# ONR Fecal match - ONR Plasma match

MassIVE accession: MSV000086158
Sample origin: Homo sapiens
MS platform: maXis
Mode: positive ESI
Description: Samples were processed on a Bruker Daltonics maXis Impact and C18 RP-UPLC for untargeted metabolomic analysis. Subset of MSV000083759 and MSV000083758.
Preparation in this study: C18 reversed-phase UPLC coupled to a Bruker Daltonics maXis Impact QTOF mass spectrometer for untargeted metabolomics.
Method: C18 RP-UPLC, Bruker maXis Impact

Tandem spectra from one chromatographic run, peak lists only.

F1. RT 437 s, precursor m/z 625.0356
peak	M/Z	Rel. Int.
1	393.971	2
2	475.993	2
3	477.989	5
4	540.006	12
5	558.016	4
6	622.029	100
7	623.031	18

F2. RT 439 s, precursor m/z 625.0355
peak	M/Z	Rel. Int.
1	393.971	3
2	455.988	2
3	475.994	2
4	477.990	4
5	540.006	11
6	558.016	4
7	622.029	100
8	623.033	19

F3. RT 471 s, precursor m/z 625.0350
peak	M/Z	Rel. Int.
1	393.971	2
2	455.987	2
3	475.994	2
4	477.991	4
5	540.006	11
6	558.017	4
7	622.029	100
8	623.031	17

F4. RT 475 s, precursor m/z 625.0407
peak	M/Z	Rel. Int.
1	393.969	2
2	455.989	2
3	475.995	2
4	477.989	5
5	540.006	11
6	558.018	3
7	622.029	100
8	623.032	17

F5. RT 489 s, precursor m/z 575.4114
peak	M/Z	Rel. Int.
1	343.222	4
2	575.414	100

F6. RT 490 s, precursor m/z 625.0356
peak	M/Z	Rel. Int.
1	393.971	2
2	475.994	3
3	477.990	5
4	540.006	11
5	558.017	4
6	622.029	100
7	623.032	18

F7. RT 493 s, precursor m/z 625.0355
peak	M/Z	Rel. Int.
1	393.971	2
2	455.987	2
3	475.994	2
4	477.990	4
5	540.007	11
6	558.017	3
7	622.029	100
8	623.032	18

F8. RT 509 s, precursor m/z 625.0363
peak	M/Z	Rel. Int.
1	393.971	2
2	455.987	2
3	475.995	2
4	477.989	4
5	540.006	11
6	558.018	3
7	622.029	100
8	623.032	18

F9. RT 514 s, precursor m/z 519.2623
peak	M/Z	Rel. Int.
1	80.949	8
2	196.863	4
3	307.113	5
4	343.223	10
5	344.230	4
6	345.235	6
7	419.233	4
8	499.386	4
9	519.259	100

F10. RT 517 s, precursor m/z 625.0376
peak	M/Z	Rel. Int.
1	393.970	2
2	455.988	2
3	475.992	2
4	477.990	4
5	540.006	11
6	558.017	4
7	622.029	100
8	623.032	18

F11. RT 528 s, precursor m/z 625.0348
peak	M/Z	Rel. Int.
1	393.970	2
2	475.994	2
3	477.990	4
4	540.006	11
5	558.017	4
6	622.029	100
7	623.032	18

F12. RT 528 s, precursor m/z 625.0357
peak	M/Z	Rel. Int.
1	393.970	2
2	455.988	2
3	475.994	2
4	477.989	4
5	540.006	11
6	558.016	3
7	622.029	100
8	623.032	17
